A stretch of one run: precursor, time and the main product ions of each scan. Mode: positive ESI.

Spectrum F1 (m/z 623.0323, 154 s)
269.940:1.00
303.929:0.75
316.993:0.75
394.878:0.73
436.947:0.79
456.887:0.80
459.099:0.67
463.917:0.74
531.818:0.75
541.013:0.76

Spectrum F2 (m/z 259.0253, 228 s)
82.977:0.22
86.961:0.11
98.974:0.15
100.990:0.15
102.967:0.11
131.002:1.00
149.011:0.31
161.987:0.14
177.018:0.11
184.990:0.12

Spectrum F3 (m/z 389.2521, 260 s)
112.996:0.16
131.003:0.26
149.023:0.32
204.919:0.16
223.046:0.17
261.900:0.18
267.054:0.17
303.942:0.19
385.357:0.17
389.252:1.00

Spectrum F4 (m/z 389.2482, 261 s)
149.022:0.13
149.047:0.12
212.008:0.10
212.955:0.10
222.008:0.11
253.030:0.11
281.248:0.10
294.998:0.10
304.115:0.11
389.249:1.00

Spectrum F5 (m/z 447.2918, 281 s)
149.008:0.11
167.023:0.11
175.042:0.12
197.126:0.13
208.896:0.11
247.948:0.12
308.003:0.13
331.214:0.19
445.263:0.11
447.291:1.00

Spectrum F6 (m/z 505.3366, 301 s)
60.037:0.12
221.824:0.13
301.142:0.13
307.903:0.12
329.004:0.12
335.792:0.14
339.071:0.13
344.112:0.12
391.036:0.12
505.335:1.00

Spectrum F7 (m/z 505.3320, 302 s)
172.065:0.09
225.986:0.09
249.981:0.11
262.016:0.10
340.104:0.10
342.208:0.09
363.255:0.10
382.956:0.09
414.269:0.10
505.332:1.00

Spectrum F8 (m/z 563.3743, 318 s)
118.006:0.15
124.010:0.10
151.007:0.10
164.984:0.11
212.897:0.11
331.978:0.10
434.966:0.11
453.942:0.11
454.471:0.11
563.376:1.00

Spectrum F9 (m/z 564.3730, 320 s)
216.854:0.22
335.009:0.18
359.129:0.20
381.852:0.19
396.221:0.22
449.046:0.17
486.954:0.18
511.477:0.16
561.783:0.26
564.381:1.00

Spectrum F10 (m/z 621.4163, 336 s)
345.970:0.13
353.999:0.11
408.906:0.11
411.216:0.12
434.897:0.12
437.146:0.11
456.849:0.10
459.129:0.11
484.434:0.12
621.415:1.00

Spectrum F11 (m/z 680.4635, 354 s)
151.011:0.32
225.039:0.27
350.864:0.29
469.861:0.27
502.494:0.27
526.787:0.27
558.500:0.29
588.972:0.27
655.073:0.32
680.465:1.00

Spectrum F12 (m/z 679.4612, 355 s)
177.143:0.12
187.160:0.11
344.076:0.13
402.822:0.11
419.322:0.11
464.975:0.11
517.982:0.14
569.249:0.12
656.504:0.12
679.460:1.00

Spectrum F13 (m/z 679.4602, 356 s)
117.034:0.07
234.178:0.08
318.932:0.06
427.015:0.07
441.434:0.06
452.022:0.06
468.010:0.06
476.230:0.06
561.130:0.06
679.459:1.00

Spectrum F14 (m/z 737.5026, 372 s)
83.023:0.11
131.073:0.10
133.965:0.10
176.141:0.13
436.920:0.09
515.908:0.09
517.978:0.10
553.887:0.10
659.896:0.10
737.501:1.00

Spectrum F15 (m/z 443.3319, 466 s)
176.062:0.15
181.053:0.11
182.933:0.13
220.969:0.14
250.994:0.11
283.273:0.18
355.197:0.11
413.040:0.13
441.283:0.13
443.332:1.00

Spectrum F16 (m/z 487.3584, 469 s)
131.013:0.12
135.004:0.12
140.073:0.10
265.007:0.11
295.182:0.14
298.917:0.10
363.801:0.12
371.158:0.11
377.216:0.10
487.358:1.00

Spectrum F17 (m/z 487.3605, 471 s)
150.019:0.11
162.048:0.13
188.954:0.11
191.075:0.16
274.110:0.11
281.809:0.16
307.289:0.10
365.229:0.10
464.345:0.16
487.358:1.00

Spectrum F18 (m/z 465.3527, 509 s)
101.060:0.12
133.089:0.13
190.133:0.15
235.161:0.15
301.178:0.14
311.089:0.12
335.052:0.13
353.226:0.12
429.234:0.13
465.354:1.00

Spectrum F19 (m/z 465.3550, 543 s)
108.946:0.13
109.108:0.13
123.036:0.14
198.976:0.12
235.129:0.12
242.960:0.13
385.174:0.11
416.267:0.13
435.163:0.13
465.354:1.00

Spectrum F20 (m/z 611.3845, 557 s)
87.046:0.26
197.109:0.21
200.122:0.21
201.120:0.23
204.128:0.23
418.296:0.20
545.153:0.22
588.372:0.34
608.403:0.21
611.385:1.00

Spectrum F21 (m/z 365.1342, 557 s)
149.026:0.80
151.146:1.00
179.124:0.76
184.166:0.73
184.979:0.54
242.875:0.80
261.148:0.64
277.166:0.54
337.133:0.54
363.162:0.54

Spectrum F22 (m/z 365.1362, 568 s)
109.069:1.00
142.078:0.86
158.963:0.67
160.987:0.91
175.093:0.81
183.197:0.93
226.114:0.80
291.159:0.71
346.151:0.66
363.184:0.90

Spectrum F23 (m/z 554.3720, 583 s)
107.969:0.13
166.086:0.12
188.102:0.16
251.243:0.13
371.213:0.13
486.830:0.12
551.637:0.57
552.375:0.13
552.638:0.25
554.369:1.00

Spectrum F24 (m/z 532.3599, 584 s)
144.075:0.19
246.830:0.18
303.004:0.18
349.116:0.18
349.172:0.23
453.786:0.16
471.347:0.17
481.725:0.17
525.267:0.16
532.357:1.00

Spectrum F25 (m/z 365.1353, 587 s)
184.885:0.76
184.904:0.82
201.163:1.00
204.140:0.98
254.233:0.55
271.149:0.65
279.112:0.71
305.212:0.74
324.329:0.55
363.149:0.82

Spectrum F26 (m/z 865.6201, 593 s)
175.140:0.17
203.144:0.16
253.068:0.17
293.025:0.16
342.764:0.16
429.186:0.16
513.228:0.17
632.567:0.19
863.547:0.16
865.624:1.00

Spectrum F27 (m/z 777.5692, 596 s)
117.091:0.24
133.089:0.14
137.113:0.14
175.134:0.12
374.939:0.13
389.253:0.15
505.316:0.13
512.977:0.13
693.560:0.12
777.573:1.00

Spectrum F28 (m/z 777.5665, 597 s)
87.042:0.13
117.091:0.18
175.133:0.12
178.126:0.12
233.176:0.21
287.184:0.14
314.200:0.12
342.783:0.16
661.030:0.13
777.572:1.00

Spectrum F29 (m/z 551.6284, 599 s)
135.005:0.21
184.893:0.23
193.166:0.20
264.028:0.20
280.186:0.22
298.349:0.26
332.116:0.25
413.250:0.20
421.232:0.21
551.631:1.00

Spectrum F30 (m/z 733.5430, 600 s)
185.892:0.16
186.128:0.14
215.157:0.15
363.210:0.16
371.248:0.14
409.312:0.17
561.426:0.15
663.464:0.17
731.340:0.14
733.546:1.00

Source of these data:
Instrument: maXis
Study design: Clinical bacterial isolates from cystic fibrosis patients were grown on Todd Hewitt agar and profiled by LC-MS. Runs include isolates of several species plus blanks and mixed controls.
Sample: run type: blank
Project: CF Strains Todd Hewitt Agar
